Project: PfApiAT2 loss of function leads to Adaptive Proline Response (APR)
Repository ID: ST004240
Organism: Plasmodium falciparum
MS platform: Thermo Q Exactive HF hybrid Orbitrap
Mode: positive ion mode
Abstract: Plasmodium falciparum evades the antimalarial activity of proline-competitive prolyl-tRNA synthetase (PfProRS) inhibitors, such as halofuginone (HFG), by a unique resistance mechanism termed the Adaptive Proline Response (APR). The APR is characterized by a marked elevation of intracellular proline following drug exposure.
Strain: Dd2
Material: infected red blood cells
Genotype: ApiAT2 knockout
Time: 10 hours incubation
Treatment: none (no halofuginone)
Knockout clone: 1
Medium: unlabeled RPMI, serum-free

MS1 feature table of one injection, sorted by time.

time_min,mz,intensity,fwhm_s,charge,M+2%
2.07,85.065,3.3e5,3,-,-
2.07,314.304,3.2e5,2,-,-
2.07,177.127,3.1e5,4,-,-
2.07,598.490,3.0e5,1,-,-
2.07,89.060,2.9e5,7,-,-
2.07,97.101,2.8e5,3,-,-
2.07,232.190,2.8e5,2,-,-
2.07,239.200,2.7e5,2,-,-
2.07,269.174,2.5e5,16,-,-
2.07,279.093,2.5e5,2,-,-
2.07,99.081,2.5e5,3,-,-
2.07,142.122,2.4e5,5,-,-
2.07,216.195,2.3e6,2,1,-
2.07,601.519,2.3e6,2,1,-
2.07,163.133,2.2e6,4,1,14
2.07,599.503,1.7e6,2,1,-
2.07,577.519,9.4e5,3,1,-
2.07,198.149,9.3e5,2,-,-
2.07,385.346,7.9e5,2,1,-
2.07,353.047,7.9e5,2,1,-
2.07,397.382,6.2e5,2,-,-
2.07,700.571,5.8e5,2,1,-
2.07,625.518,5.5e5,2,1,-
2.07,227.211,5.4e5,2,-,-
2.07,151.112,5.3e5,3,-,-
2.07,370.354,4.2e5,4,-,-
2.07,183.138,4.0e5,3,-,-
2.07,181.158,3.9e5,2,-,-
2.07,230.102,3.8e5,2,-,-
2.07,337.273,3.7e5,2,-,-
2.07,682.560,3.1e5,2,-,-
2.07,623.502,2.8e5,2,-,-
2.07,627.534,2.7e5,2,-,-
2.07,186.212,2.7e5,2,-,-
2.07,335.221,2.7e5,4,-,-
2.07,258.097,2.5e5,2,-,-
2.07,360.060,2.3e5,2,-,-
2.07,373.273,2.3e5,2,-,-
2.08,339.288,1.7e6,18,1,-
2.08,313.273,1.6e6,3,1,-
2.08,638.571,1.2e6,21,1,-
2.08,612.555,1.1e6,5,-,-
2.08,211.133,9.8e5,4,-,-
2.08,118.065,8.9e5,4,1,-
2.08,207.159,8.5e5,4,-,-
2.08,636.555,6.1e5,22,-,-
2.08,341.304,5.7e5,4,-,-
2.08,610.539,4.3e5,5,-,-
2.08,728.168,4.1e5,3,1,-
2.08,170.117,4.0e5,5,-,-
2.08,520.508,3.6e5,2,-,-
2.08,186.230,3.1e5,4,-,-
2.08,641.590,3.0e5,5,-,-
2.09,130.159,2.1e6,4,-,-
2.09,284.331,1.1e6,9,1,-
2.10,334.293,4.1e5,8,-,-
2.10,634.539,3.6e5,5,-,-
2.10,214.081,3.0e5,4,-,-
2.10,550.628,2.6e5,8,-,-
2.10,83.060,3.7e5,6,-,-
2.12,230.140,9.5e5,14,1,-
2.12,146.081,3.5e5,17,-,-
2.12,118.065,8.7e5,10,-,-
2.12,166.097,3.1e5,18,-,-
2.12,214.079,3.0e5,13,-,-
2.13,214.100,2.4e5,14,-,-
2.14,186.215,3.8e5,7,-,-
2.15,227.033,2.6e5,9,-,-
2.16,74.096,6.4e5,17,-,-
2.16,80.948,4.3e5,13,-,-
2.16,147.076,2.8e5,12,-,-
2.16,446.053,2.9e5,6,-,-
2.16,187.218,2.6e5,3,-,-
2.17,211.063,3.0e5,4,-,-
2.17,130.159,1.9e6,4,-,-
2.18,462.349,2.4e5,16,-,-
2.18,188.228,5.7e5,8,-,-
2.18,338.049,3.9e5,8,-,-
2.19,340.046,3.5e5,8,-,-
2.19,444.056,2.8e5,10,-,-
2.22,130.159,8.3e5,1,-,-
2.22,613.558,4.2e5,21,-,-
2.22,164.092,2.9e5,50,-,-
2.25,265.003,1.2e6,47,1,-
2.25,130.159,8.8e5,4,-,-
2.25,660.555,3.3e5,16,-,-
2.26,640.586,6.2e5,16,-,-
2.26,637.559,3.0e5,15,-,-
2.26,74.096,1.1e6,22,-,-
2.36,272.222,2.4e5,11,-,-
2.37,487.297,1.4e6,6,1,6
2.37,532.355,6.3e5,5,1,-
2.38,336.326,4.8e5,9,1,-
2.39,158.154,3.9e5,10,1,-
2.41,256.227,7.3e5,3,1,-
2.41,315.133,6.4e5,5,1,-
2.42,244.081,3.3e5,8,-,-
2.42,444.331,2.5e5,3,1,-
2.42,123.081,6.0e5,41,-,-
2.43,211.169,2.3e6,3,1,-
2.43,175.148,1.0e6,3,1,-
2.43,250.177,5.7e5,3,-,-
2.43,326.305,2.7e5,3,-,-
2.43,193.159,2.0e6,3,1,-
2.43,328.320,7.3e5,3,1,-
2.43,95.086,2.8e5,5,-,-
2.44,197.153,8.2e5,3,1,-
2.44,179.143,6.2e5,3,1,-
2.44,372.346,4.6e5,2,1,-
2.44,161.132,3.8e5,3,-,-
2.44,354.336,2.7e5,13,1,-
2.44,300.289,7.8e5,2,1,-
2.45,73.065,2.4e5,6,-,-
2.46,183.138,2.4e5,4,-,-
2.46,200.164,1.3e6,3,1,-
2.46,207.159,1.1e6,5,-,-
2.46,333.144,8.3e5,10,-,-
2.46,212.164,7.8e5,4,1,-
2.46,118.065,5.6e5,16,-,-
2.47,301.118,2.0e6,11,1,-
2.47,230.175,2.6e5,3,-,-
2.48,186.149,4.2e5,7,1,-
2.48,630.191,2.6e5,13,-,-
2.48,424.363,2.5e5,8,1,-
2.49,198.149,4.2e5,7,1,-
2.50,242.211,4.0e5,10,1,-
2.52,212.092,3.3e5,11,-,-
2.52,102.091,3.1e5,13,-,-
2.54,109.101,4.7e5,17,-,-
2.55,74.096,7.5e5,2,-,-
2.56,155.106,8.3e5,12,-,-
2.56,173.117,2.4e5,13,-,-
2.57,172.133,1.7e6,11,1,-
2.57,74.096,7.4e5,2,-,-
2.59,651.141,2.9e5,10,-,-
2.60,118.065,5.7e5,4,-,-
2.60,74.096,7.5e5,2,-,-
2.60,616.175,5.0e5,8,1,-
2.63,118.065,5.1e5,2,-,-
2.63,686.113,2.6e5,9,-,-
2.63,703.140,2.8e5,13,1,-
2.63,200.092,2.6e5,20,-,-
2.66,216.195,1.8e6,11,1,-
2.66,130.159,8.5e5,20,-,-
2.66,361.139,6.5e5,19,-,-
2.66,170.117,5.5e5,15,-,-
2.66,650.137,5.1e5,12,-,-
2.66,258.097,2.7e5,17,-,-
2.66,570.170,4.3e5,8,1,-
2.66,158.117,2.4e5,14,-,-
2.71,108.081,6.0e5,16,-,-
2.71,74.096,7.5e5,6,1,-
2.73,113.035,5.6e5,8,-,-
2.75,683.194,3.8e5,9,1,-
2.76,630.191,1.0e6,9,1,10
2.76,74.096,7.0e5,3,-,-
2.76,104.107,2.5e5,11,-,-
2.77,86.096,2.4e5,2,-,-
2.77,127.050,9.3e5,10,-,-
2.77,130.159,8.5e5,6,-,-
2.78,113.035,7.7e5,3,-,-
2.78,193.143,3.0e5,14,1,-
2.80,251.185,5.6e5,17,1,-
2.80,188.228,2.6e5,26,-,-
2.80,74.096,7.2e5,3,1,-
2.81,108.081,8.7e5,6,1,-
2.84,127.050,1.6e6,1,-,-
2.84,108.081,8.4e5,5,-,-
2.84,338.050,2.8e5,27,-,-
2.85,113.035,8.6e5,5,-,-
2.85,74.096,6.9e5,4,-,-
2.86,127.050,1.5e6,3,1,-
2.86,130.159,8.5e5,2,-,-
2.86,267.097,7.0e5,4,1,-
2.86,192.051,5.2e5,4,-,-
2.86,120.045,4.6e5,4,-,-
2.87,666.131,3.4e5,3,-,-
2.88,687.170,2.7e5,2,1,-
2.88,632.170,2.3e6,4,1,-
2.88,674.133,1.1e6,4,-,-
2.88,74.463,3.4e5,2,-,-
2.88,698.212,3.2e5,3,-,-
2.88,686.175,3.0e5,3,-,-
2.88,72.460,2.7e5,1,-,-
2.88,699.208,2.6e5,3,1,-
2.89,74.352,1.3e6,1,-,-
2.90,697.209,7.7e5,3,-,-
2.90,650.157,6.7e5,20,-,-
2.90,74.463,5.1e5,2,-,-
2.91,74.096,3.4e5,4,-,-
2.92,72.460,3.6e5,2,-,-
2.93,690.106,2.7e5,2,1,-
2.93,658.205,3.3e5,16,1,-
2.94,74.351,4.9e5,6,-,-
2.94,74.463,5.2e5,2,-,-
2.94,74.574,4.1e5,5,-,-
2.95,74.352,1.3e6,1,-,-
2.96,72.460,4.4e5,2,-,-
2.97,690.107,4.1e5,1,1,-
2.97,144.982,2.5e5,10,-,-
2.97,648.166,2.4e5,18,-,-
2.98,667.184,2.3e6,22,1,-
2.98,74.352,1.9e6,2,-,-
2.98,74.463,6.9e5,2,-,-
2.98,74.351,6.1e5,2,-,-
2.98,118.065,5.8e5,27,-,-
2.98,74.574,4.9e5,7,-,-
2.98,72.460,4.4e5,10,-,-
2.98,154.042,2.7e5,9,-,-
2.99,74.096,3.2e5,2,-,-
3.00,74.463,5.3e5,1,-,-
3.01,74.351,4.6e5,2,-,-
3.01,690.106,3.6e5,2,-,-
3.04,74.096,2.7e5,2,-,-
3.05,74.463,5.5e5,2,-,-
3.05,665.168,4.0e5,14,-,-
3.05,684.141,3.4e5,17,-,-
3.06,657.202,6.6e5,19,-,-
3.07,74.096,3.5e5,2,-,-
3.09,700.136,3.1e5,19,-,-
3.10,669.156,8.4e5,15,-,-
3.10,74.463,5.6e5,2,-,-
3.10,108.081,5.1e5,10,-,-
3.10,74.574,4.3e5,4,-,-
3.13,74.096,3.2e5,3,-,-
3.14,72.460,4.1e5,3,-,-
3.14,123.081,3.4e5,19,-,-
3.14,74.574,4.1e5,11,-,-
3.15,611.249,2.8e5,23,-,-
3.17,74.096,4.1e5,2,-,-
3.18,108.081,8.2e5,6,-,-
3.18,685.173,7.4e5,15,-,-
3.18,72.460,4.0e5,3,-,-
3.18,669.133,3.4e5,10,-,-
3.18,698.212,3.3e5,16,-,-
3.18,699.206,2.7e5,13,1,-
3.19,651.143,2.1e6,33,-,-
3.19,668.146,1.3e6,27,-,-
3.19,74.463,5.1e5,5,-,-
3.19,676.131,3.4e5,13,-,-
3.19,670.149,3.2e5,21,-,-
3.21,74.352,1.5e6,4,-,-
3.21,686.176,3.1e5,15,-,-
3.21,687.170,2.5e5,16,-,-
3.22,705.136,5.2e5,11,-,-
3.22,675.136,4.7e5,11,-,-
3.22,74.352,1.2e6,2,-,-
3.22,108.081,8.5e5,2,-,-
3.22,74.096,4.7e5,4,-,-
3.23,74.463,3.7e5,3,-,-
3.25,688.110,3.0e5,12,1,-
3.26,667.139,1.1e6,24,-,-
3.26,704.142,3.0e5,10,-,-
3.27,703.139,7.2e5,13,-,-
3.27,650.136,1.0e6,12,-,-
3.27,631.161,3.8e5,19,-,-
3.29,130.159,7.9e5,5,-,-
3.29,686.113,4.0e5,12,-,-
3.29,355.063,1.4e6,15,-,-
3.30,666.130,5.4e5,21,-,-
3.31,192.051,4.4e5,18,-,-
3.31,130.159,9.9e5,2,-,-
3.31,186.230,3.0e5,2,-,-
3.33,220.118,5.1e5,16,-,-
3.33,74.352,5.0e5,2,-,-
3.33,186.213,3.1e5,9,-,-
3.33,356.066,2.8e5,17,-,-
3.34,118.065,5.7e5,16,-,-
3.34,186.230,2.3e5,2,-,-
3.37,347.123,1.2e6,11,-,-
3.37,74.096,5.9e5,3,-,-
3.37,245.076,4.2e5,9,-,-
3.37,74.352,3.9e5,1,-,-
3.37,152.070,3.6e5,16,-,-
3.37,186.229,2.8e5,8,-,-
3.39,186.213,3.1e5,6,-,-
3.40,108.081,1.5e6,11,-,-
3.40,118.065,6.3e5,6,-,-
3.40,74.096,6.8e5,2,-,-
3.40,170.081,3.1e5,16,1,-
3.41,86.096,2.3e5,2,-,-
3.41,212.164,4.5e5,25,-,-
3.42,123.081,3.5e5,5,-,-
3.42,108.081,1.4e6,1,-,-
3.42,186.214,3.0e5,6,-,-
3.46,186.230,3.0e5,10,-,-
3.47,74.096,6.6e5,5,-,-
3.48,670.144,2.8e5,16,-,-
3.49,669.151,2.8e5,13,-,-
3.50,685.173,1.0e6,14,-,-
3.50,208.064,7.8e5,15,-,-
3.52,74.096,6.6e5,1,-,-
3.52,186.213,3.4e5,8,-,-
3.52,108.081,1.7e6,3,-,-
3.52,123.081,3.5e5,3,-,-
3.53,144.065,4.3e5,16,-,-
3.53,687.170,3.4e5,15,1,-
3.54,114.092,2.3e6,9,-,-
3.54,108.081,1.6e6,1,-,-
3.54,633.173,9.0e5,15,1,4
3.54,74.096,6.6e5,2,-,-
3.54,686.176,4.2e5,13,-,-
3.55,80.049,3.8e5,2,-,-
3.63,114.092,2.2e6,4,-,-
3.63,250.987,1.9e6,56,-,-
3.63,186.214,5.6e5,11,-,-
3.63,186.213,4.8e5,11,-,-
3.63,187.218,2.4e5,3,-,-
3.64,81.053,4.3e5,2,-,-
3.67,274.176,2.7e5,24,-,-
3.68,81.053,6.8e5,2,-,-
3.70,187.218,2.4e5,2,-,-
3.72,186.231,4.3e5,2,-,-
3.72,81.053,7.2e5,9,-,-
3.73,187.218,2.4e5,2,-,-
3.74,108.081,2.0e6,2,-,-
3.75,123.056,2.4e6,2,-,-
3.76,186.230,4.5e5,7,-,-
3.76,124.039,1.7e6,2,-,-
3.76,731.179,1.6e6,13,1,41
3.76,714.152,5.3e5,10,-,-
3.77,214.079,2.3e5,39,-,-
3.79,108.081,2.1e6,2,-,-
3.79,186.213,6.8e5,10,-,-
3.79,170.081,6.5e5,14,-,-
3.79,187.218,2.8e5,3,1,-
3.79,265.003,7.2e5,57,-,-
3.79,74.096,6.3e5,10,-,-
3.80,124.039,1.8e6,5,-,-
3.80,100.076,3.8e5,13,-,-
3.81,118.065,6.4e5,25,-,-
3.82,86.096,2.6e5,3,-,-
3.83,187.218,3.3e5,2,-,-
3.83,638.571,2.5e5,2,-,-
3.83,339.288,2.4e5,3,-,-
3.84,338.341,9.4e5,2,1,-
3.84,651.144,1.3e6,1,-,-
3.84,652.151,1.1e6,2,-,-
3.84,653.144,3.6e5,2,-,-
3.84,654.150,2.8e5,2,-,-
3.85,186.215,6.4e5,5,-,-
3.86,108.081,2.4e6,2,-,-
3.87,74.096,6.4e5,1,1,-
3.87,80.948,3.6e5,25,-,-
3.88,347.123,3.1e5,19,-,-
3.88,186.230,5.9e5,3,-,-
3.89,74.096,5.7e5,2,-,-
3.94,89.060,3.0e5,18,-,-
3.94,80.948,3.7e5,7,-,-
3.96,194.067,1.4e6,17,-,-
3.96,186.214,8.3e5,2,-,-
3.96,186.213,7.9e5,17,-,-
3.96,187.218,3.6e5,8,-,-
3.96,701.175,2.8e5,8,-,-
3.96,83.060,2.5e5,18,-,-
3.97,230.088,3.2e5,17,-,-
3.97,118.065,6.8e5,6,-,-
3.97,74.096,6.0e5,3,-,-
3.97,652.151,5.7e5,2,-,-
3.98,173.078,2.4e5,15,-,-
3.98,206.138,2.3e5,14,-,-
3.99,700.172,7.1e5,8,-,-
4.00,717.199,2.0e6,8,1,-
4.00,151.096,1.7e6,15,1,-
4.00,662.201,3.8e5,8,1,-
4.01,720.200,3.1e5,6,-,-
4.02,719.197,7.6e5,7,-,-
4.02,702.170,2.7e5,7,-,-
4.02,699.164,4.0e5,9,-,-
4.02,187.218,3.8e5,4,-,-
4.02,166.097,2.5e5,50,-,-
4.03,651.145,1.5e6,1,-,-
4.03,338.341,6.5e5,6,-,-
4.03,653.141,3.9e5,1,-,-
4.03,80.948,3.6e5,4,-,-
4.04,671.155,3.2e5,9,-,-
4.04,186.213,8.6e5,5,-,-
4.05,618.154,1.6e6,9,-,-
4.07,186.214,8.2e5,6,-,-
4.07,619.158,6.2e5,9,1,-
4.07,655.134,3.9e5,8,-,-
4.07,656.128,3.4e5,8,1,-
4.07,186.233,3.3e5,10,-,-
4.09,654.130,1.0e6,8,-,-
4.09,125.090,3.8e5,39,-,-
4.09,121.040,1.3e6,10,-,-
4.09,664.161,2.7e5,7,1,-
4.09,83.576,2.5e5,3,-,-
4.10,80.948,3.6e5,6,-,-
4.11,651.144,2.0e6,2,1,32
4.11,338.341,1.2e6,2,1,-
4.11,339.288,2.6e5,2,-,-
4.12,139.050,1.5e6,10,-,-
4.12,186.230,8.8e5,15,-,-
4.12,74.096,7.1e5,4,-,-
4.12,187.218,4.6e5,5,-,-
4.12,444.056,4.0e5,36,-,-
4.12,336.052,3.0e5,35,-,-
4.14,187.218,4.6e5,1,1,-
4.16,186.213,1.0e6,11,-,-
